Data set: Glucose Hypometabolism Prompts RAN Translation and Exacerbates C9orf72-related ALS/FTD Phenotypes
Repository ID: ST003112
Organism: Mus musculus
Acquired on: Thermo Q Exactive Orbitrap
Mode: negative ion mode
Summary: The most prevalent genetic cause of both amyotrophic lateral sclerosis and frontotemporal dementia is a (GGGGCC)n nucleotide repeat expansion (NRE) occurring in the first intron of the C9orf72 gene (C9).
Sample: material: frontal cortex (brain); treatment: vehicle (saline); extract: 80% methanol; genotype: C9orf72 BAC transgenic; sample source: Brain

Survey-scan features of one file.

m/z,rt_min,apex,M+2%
116.047,10.50,6.5e4,-
95.025,10.50,6.0e4,-
154.087,10.50,4.9e4,-
378.097,10.50,4.7e4,-
122.976,10.50,4.3e4,-
119.025,10.50,3.6e4,-
404.104,10.50,3.4e4,-
119.976,10.50,3.2e4,-
360.087,10.50,3.1e4,-
248.060,10.50,3.0e4,-
149.945,10.50,3.0e4,-
128.072,10.50,2.8e4,-
346.091,10.50,2.7e4,-
466.123,10.52,2.7e5,-
305.063,10.52,2.2e5,-
299.969,10.52,1.8e5,-
298.972,10.52,1.7e5,-
375.950,10.52,1.5e5,-
305.011,10.52,1.1e5,-
234.034,10.52,6.8e4,-
356.113,10.52,6.2e4,-
589.093,10.52,5.6e4,-
248.041,10.52,5.6e4,-
286.050,10.52,4.8e4,-
139.007,10.52,4.6e4,-
314.055,10.52,4.0e4,-
152.002,10.52,3.6e4,-
266.052,10.52,3.5e4,-
371.974,10.52,3.4e4,-
122.033,10.52,2.3e4,-
300.028,10.52,2.3e4,-
182.997,10.52,2.2e4,-
94.981,10.54,3.4e5,-
184.061,10.54,1.2e5,-
140.072,10.54,9.5e4,-
157.062,10.54,4.1e4,-
174.955,10.54,3.7e4,-
130.999,10.54,2.7e4,-
231.098,10.56,2.3e5,-
256.050,10.56,2.2e5,-
235.953,10.56,1.7e5,-
253.031,10.56,1.1e5,-
194.906,10.56,8.8e4,-
135.045,10.56,7.1e4,-
179.035,10.56,6.3e4,-
144.006,10.56,5.8e4,-
679.133,10.56,5.3e4,-
185.082,10.56,5.0e4,-
171.139,10.56,4.8e4,-
523.155,10.56,4.7e4,-
161.057,10.56,4.4e4,-
417.126,10.56,4.2e4,-
154.947,10.56,4.2e4,-
226.096,10.56,4.1e4,-
320.063,10.56,3.9e4,-
265.020,10.56,3.7e4,-
322.089,10.56,3.6e4,-
701.116,10.56,3.2e4,-
182.046,10.56,3.2e4,-
160.061,10.56,3.1e4,-
363.021,10.56,3.0e4,-
171.020,10.56,2.8e4,-
429.151,10.56,2.7e4,-
148.044,10.56,2.6e4,-
150.020,10.56,2.5e4,-
383.047,10.58,3.6e5,-
440.155,10.58,2.0e5,-
388.065,10.58,2.0e5,-
99.006,10.58,1.9e5,-
270.102,10.58,1.8e5,-
319.027,10.58,1.6e5,-
201.025,10.58,1.5e5,-
404.060,10.58,1.2e5,-
365.036,10.58,1.0e5,-
401.130,10.58,9.4e4,-
133.014,10.58,8.5e4,-
173.957,10.58,5.7e4,-
237.008,10.58,4.6e4,-
207.030,10.58,4.4e4,-
115.076,10.58,4.2e4,-
376.006,10.58,3.9e4,-
166.054,10.58,3.6e4,-
148.062,10.58,3.6e4,-
336.105,10.58,3.3e4,-
202.072,10.58,3.2e4,-
286.104,10.58,3.0e4,-
376.950,10.58,2.7e4,-
152.072,10.58,2.7e4,-
296.052,10.60,1.9e5,-
387.078,10.60,1.8e5,-
156.991,10.60,1.4e5,-
232.979,10.60,1.3e5,-
341.109,10.60,1.3e5,-
377.002,10.60,1.2e5,-
321.130,10.60,1.1e5,-
465.991,10.60,7.6e4,-
215.046,10.60,7.5e4,-
405.091,10.60,6.2e4,-
347.025,10.60,5.2e4,-
327.057,10.60,4.2e4,-
